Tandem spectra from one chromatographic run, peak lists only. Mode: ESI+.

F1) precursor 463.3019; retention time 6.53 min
# 15-100%
463.3028
# 0-15%
279.1226 294.3176 294.1346 405.1917 210.1296 294.2723 151.0753 461.2935 140.0660 188.0664 445.2354 214.1526 444.3477

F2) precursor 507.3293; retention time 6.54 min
# 15-100%
507.3246 419.2548
# 0-15%
104.1038 184.0743 505.3192 165.0975 185.0725 504.4406 311.1913 207.9504 245.0507 441.3261 370.9238

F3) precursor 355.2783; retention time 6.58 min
# 15-100%
355.2817 184.0674
# 0-15%
243.1101 133.0613 95.0728 109.0267 158.9603 309.2085 160.1007 123.1189

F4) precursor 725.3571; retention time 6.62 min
# 15-100%
469.3641 645.3929 470.3725 646.3958 165.0899
# 0-15%
542.5019 146.9801 666.4664 184.0749 543.4944 471.3709 645.3007 135.0003 199.0176

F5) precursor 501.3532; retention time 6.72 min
# 15-100%
501.3543
# 0-15%
134.9864 158.9569 417.2470 121.1022 229.1048 97.0665

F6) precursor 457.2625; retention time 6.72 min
# 15-100%
457.2643 427.2147 442.2375 428.2138
# 0-15%
443.2312 441.2263 248.1338 310.1482 234.1295 233.1195 209.1074 441.1875 401.1794 361.2059

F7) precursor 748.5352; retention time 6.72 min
# 15-100%
184.0726 385.2662 279.2655 364.2604
# 0-15%
385.2044 270.9746 185.0749 185.1305 386.2901 266.2875 226.9489 571.2982 279.2249 667.3682

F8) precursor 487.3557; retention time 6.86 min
# 15-100%
487.3576
# 0-15%
186.1318 226.9592

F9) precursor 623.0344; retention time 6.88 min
# 15-100%
540.0062 623.0327 477.9840 558.0156 393.9635 455.9871 475.9961 415.9707 331.9514 413.9755 351.9598
# 0-15%
541.0130 457.9869 289.9472

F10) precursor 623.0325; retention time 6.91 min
# 15-100%
623.0337 540.0048 477.9889 558.0196 475.9931 415.9648 413.9768 393.9726 455.9854
# 0-15%
331.9507 541.0090 351.9649 395.9613 290.9312

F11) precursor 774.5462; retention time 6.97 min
# 15-100%
184.0715 385.2751
# 0-15%
386.2834 107.0854 386.2481 591.4725 387.2791 185.0681 292.2973 270.9812 159.1182 385.1938 390.2463 390.2768

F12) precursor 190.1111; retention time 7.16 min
# 15-100%
169.0868 134.0951 168.0810 144.0815 169.0546
# 0-15%
180.0799 190.1140 117.0694 150.0710 103.0568 170.0925 119.0723 154.0633 167.0699

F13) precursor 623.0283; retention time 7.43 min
# 15-100%
540.0049 623.0370 477.9888 558.0108 455.9898 475.9985 415.9746 331.9510 393.9699 413.9727
# 0-15%
541.0037 290.9226 475.9512 289.9438

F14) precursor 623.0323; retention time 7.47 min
# 15-100%
540.0038 623.0309 477.9885 558.0159 393.9680 475.9923 413.9625 415.9669
# 0-15%
455.9850 541.0010 331.9573 289.9334 291.9325 125.9892

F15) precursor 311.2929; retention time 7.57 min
# 15-100%
279.0743
# 0-15%
280.0633 291.0937 100.0750 254.2433 109.1008 107.0711 278.9877 264.0401 236.0533 125.0977

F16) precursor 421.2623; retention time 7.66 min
# 15-100%
421.2651 210.1241 250.1594 287.1546 252.1737 367.1963 184.0726 287.1211
# 0-15%
377.2856 345.1747 251.1647 253.1559 146.9867 252.1430

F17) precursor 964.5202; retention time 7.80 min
# 15-100%
828.5505 829.5519 769.4829 828.4444 830.5552
# 0-15%
645.4469 770.4984 828.3710 645.5059 770.4482 646.4949 896.5479 831.5422 770.4001

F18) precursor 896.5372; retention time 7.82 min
# 15-100%
828.5505 645.4836 829.5560 769.4761 646.4825 146.9823 770.4641 828.4688 830.5518 623.5121
# 0-15%
770.4026 647.4789 184.0725 478.3354

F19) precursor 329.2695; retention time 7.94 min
# 15-100%
184.0699 264.2651 265.2685
# 0-15%
185.0784 185.0637 124.9973 284.2815 228.2299

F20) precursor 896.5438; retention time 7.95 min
# 15-100%
645.4811 828.5499 146.9819 769.4786 829.5536 646.4896 770.4807 184.0642 828.4441
# 0-15%
830.5750 164.9873 514.4605 623.5138 771.4471

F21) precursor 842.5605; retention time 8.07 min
# 15-100%
184.0717 659.4962 146.9809 783.4852 661.5112 842.5645
# 0-15%
637.5159 784.4805 660.5057 184.0400 662.5251 785.5006 638.4775 185.0699

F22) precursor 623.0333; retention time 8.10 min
# 15-100%
623.0286 540.0048 558.0140 477.9890 393.9700 455.9810 475.9847 289.9415
# 0-15%
331.9437 519.2802 291.9330 413.9785 290.9390 416.9665

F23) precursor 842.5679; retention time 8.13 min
# 15-100%
184.0713 659.5007 146.9781 783.4965 842.5707 660.5158
# 0-15%
185.0757 659.4401 784.4937 661.5111 784.5320 638.5355 784.4066 785.4791

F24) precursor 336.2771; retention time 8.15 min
# 15-100%
184.0715 264.2679 185.0779
# 0-15%
265.2677 125.0056 109.0951 165.1736 264.1609 99.0647 135.0046 193.1853 203.1451

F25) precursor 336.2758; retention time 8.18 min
# 15-100%
184.0727 264.2677
# 0-15%
135.1155 278.2839 321.3141 124.9987 185.0763 95.0844 265.2520 111.1156 211.1757 109.1018

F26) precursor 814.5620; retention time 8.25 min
# 15-100%
184.0718 146.9803
# 0-15%
753.4836 755.4964 185.0760 754.4806 814.5501 673.5221 629.4862 164.0085 413.2669 756.4992 812.5532 186.0785

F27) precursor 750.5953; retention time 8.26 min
# 15-100%
413.2641 414.2677
# 0-15%
301.1375 184.0711 415.2697 189.0132 146.9802

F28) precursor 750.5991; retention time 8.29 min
# 15-100%
413.2623 184.0717 414.2678
# 0-15%
301.1354 146.9795 359.2539 387.2922 361.2722 415.2624 189.0130 571.4703 695.4655 105.0709 413.1448

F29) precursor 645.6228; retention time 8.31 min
# 15-100%
334.3039 335.3087
# 0-15%
312.3294 312.3065 312.2634 334.2329 643.5089 201.1262 123.1154 111.1218 441.3132 237.1149

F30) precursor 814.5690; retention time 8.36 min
# 15-100%
184.0715 146.9801 755.4949
# 0-15%
753.4854 185.0746 754.4839 631.5056 629.4822 814.5599 673.5173 756.5051 186.0709 812.5661 164.0062

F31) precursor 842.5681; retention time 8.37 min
# 15-100%
184.0724 146.9788 659.4965 660.5045 783.4975 783.4683 661.5115 637.5090 226.9479 784.4749
# 0-15%
784.5236 785.4990 200.9444 660.4604

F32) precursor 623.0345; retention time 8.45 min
# 15-100%
540.0021 477.9923 558.0200 475.9920 455.9885 393.9669 413.9780 331.9456 539.9242 329.9624 415.9795
# 0-15%
226.9571 373.9489 351.9550

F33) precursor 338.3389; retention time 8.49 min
# 15-100%
338.3393
# 0-15%
184.0722 130.1527 95.0879 284.2757 156.1409 134.9985 264.2733 135.1175 284.2343 100.0728 191.1731 184.1305 128.1042

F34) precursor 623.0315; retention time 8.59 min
# 15-100%
540.0075 477.9925 393.9699 558.0040 475.9917
# 0-15%
415.9782 455.9826 413.9702 621.4373 331.9541 541.0063 210.1258 620.4491 395.9637

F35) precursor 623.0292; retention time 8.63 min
# 15-100%
540.0075 623.0302 477.9916 393.9692 475.9911 558.0267 415.9695
# 0-15%
413.9736 455.9589 455.9974 331.9454 476.9829 541.0128 353.9499

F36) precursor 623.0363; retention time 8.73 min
# 15-100%
623.0349 540.0055 558.0262 477.9908 393.9680 455.9871 541.0066 475.9942 158.9702 415.9857 621.4671
# 0-15%
351.9641 200.9481 287.9501

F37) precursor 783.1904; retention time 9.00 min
# 15-100%
184.0710
# 0-15%
146.9805 781.1828 185.0744 597.4811 783.1875 226.9503 200.9525 780.5632 721.4974 598.4941 575.4772 310.9236

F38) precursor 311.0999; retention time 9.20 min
# 15-100%
279.0687 280.0811 311.0973
# 0-15%
239.0630 259.0711 278.9778 259.0518 257.0636 240.0585 277.0620 223.1315 264.0535

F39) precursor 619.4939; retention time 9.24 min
# 15-100%
539.9886 617.5040 619.4934 477.9839 558.0168 617.4522 226.9518 437.4142 475.9935 352.9460 616.4949 200.9553 351.9669 363.2470

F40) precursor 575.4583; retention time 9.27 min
# 15-100%
200.9502 463.3025 573.4767 134.9937 242.9363 351.1700 464.2873 218.9163 463.2458 216.9176 142.9319 226.9515 573.3870 532.4628

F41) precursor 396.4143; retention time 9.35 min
# 15-100%
396.4157
# 0-15%
340.3549 130.1567 284.2911 341.3578 285.2940 95.0801 131.1620 284.2521 342.3637 130.1228 186.1875 285.2723 102.0911

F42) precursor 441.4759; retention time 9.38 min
# 15-100%
396.4183 397.4185
# 0-15%
397.3867 130.1617 398.4213 340.3523 284.2958 340.3047

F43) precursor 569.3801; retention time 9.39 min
# 15-100%
226.9497 158.9626 200.9506
# 0-15%
311.2898 457.2621 227.9352 184.8886 135.0109 230.9710 511.3995 244.9839 111.1152 166.9263

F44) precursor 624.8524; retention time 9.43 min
# 15-100%
622.0319 216.9248 226.9544 623.0330
# 0-15%
340.3643 540.0117 158.9635 558.0223 455.9773 311.2868 477.9883 218.9240 200.9491 415.9790

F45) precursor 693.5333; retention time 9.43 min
# 15-100%
226.9502 216.9233 693.5239 184.0746 200.9486 352.8917
# 0-15%
218.9220 158.9631 430.9094 430.9305 420.8761 422.8901 217.9363 690.5498

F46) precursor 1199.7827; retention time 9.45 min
# 15-100%
1199.7780 1197.7739
# 0-15%
226.9524 146.9803 1197.5269 856.6028 294.9306 556.8655 814.5497 854.7844 830.5742 659.1520 816.5852 462.2573

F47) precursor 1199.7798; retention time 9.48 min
# 15-100%
1199.7808
# 0-15%
1197.7653 897.4871 731.4238 828.5555 1197.5826 830.5862 226.9476 676.3110 564.2226 619.2627 732.3888 921.6100

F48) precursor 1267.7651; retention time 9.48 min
# 15-100%
1199.7848 1200.7833 1201.7883
# 0-15%
1201.6892 1200.5607 1199.5696 1202.7957 226.9456 1201.6077 1197.7400 797.7120 273.0164 742.5023 1199.3777

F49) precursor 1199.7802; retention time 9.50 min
# 15-100%
1199.7825
# 0-15%
226.9508 1197.7532 270.9766 336.9277 828.5645 530.8344 1197.8318 790.5290 794.6562 754.5266 226.9128 634.7663 488.8626

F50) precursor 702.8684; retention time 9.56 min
# 15-100%
226.9523 184.0730
# 0-15%
645.3518 158.9631 200.9491 362.9303 227.9601 294.9366 363.9118 646.3894 135.0028 646.3511 362.8622 643.4926

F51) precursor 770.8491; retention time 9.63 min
# 15-100%
226.9503 158.9641
# 0-15%
184.0737 362.9330 430.9128 200.9559 768.5297 362.8988 404.9193 228.9487 294.9348 627.5247 219.0946 227.9555

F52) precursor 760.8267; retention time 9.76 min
# 15-100%
226.9505 216.9207 184.0737 200.9538 158.9631
# 0-15%
352.8912 218.9250 354.9086 134.9983 185.0740 227.9569 362.9323 294.9396 430.9090

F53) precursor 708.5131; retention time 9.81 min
# 15-100%
551.3277 495.2643 607.3886 552.3361 663.4468 608.3953 226.9508 200.9483 664.4387 496.2356 551.2708 158.9607 609.4047
# 0-15%
336.9252

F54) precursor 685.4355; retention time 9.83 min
# 15-100%
685.4343

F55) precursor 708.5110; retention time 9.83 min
# 15-100%
495.2638 551.3278 607.3904 663.4573 552.3243 608.3936 664.4519 496.2595 439.2016 708.5135
# 0-15%
497.2832 200.9531 553.3396 440.2057

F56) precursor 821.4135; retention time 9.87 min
# 15-100%
685.4365 686.4441 184.0727 226.9499
# 0-15%
687.4467 158.9611 352.8929 216.9262 685.2764 270.9735 378.9121 200.9406 184.0350 819.5865

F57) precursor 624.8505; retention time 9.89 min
# 15-100%
622.0316 226.9510 623.0357 158.9632 539.9969 216.9240
# 0-15%
621.9172 200.9482 478.0003 622.9567 558.0250 393.9719 340.3545 294.9410

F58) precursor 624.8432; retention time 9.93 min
# 15-100%
622.0310 226.9506 158.9628 216.9198 539.9965
# 0-15%
623.0248 200.9447 621.9255 393.9520 477.9796 413.9821 622.9459 621.8300 218.9141

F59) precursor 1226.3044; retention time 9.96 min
# 15-100%
1226.3019 226.9462
# 0-15%
362.9163 430.9153 371.1002 422.8833 430.0844 815.5648 445.1162 158.9595 447.1155 888.4876 336.8929 648.4952

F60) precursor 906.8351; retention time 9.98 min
# 15-100%
226.9506 362.9315 430.9148 294.9343
# 0-15%
226.9035 158.9611 200.9529 336.9276 498.8641 146.9791 566.8814 227.9525 841.5206 559.4681

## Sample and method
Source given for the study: animalia
MS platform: maXis
Preparation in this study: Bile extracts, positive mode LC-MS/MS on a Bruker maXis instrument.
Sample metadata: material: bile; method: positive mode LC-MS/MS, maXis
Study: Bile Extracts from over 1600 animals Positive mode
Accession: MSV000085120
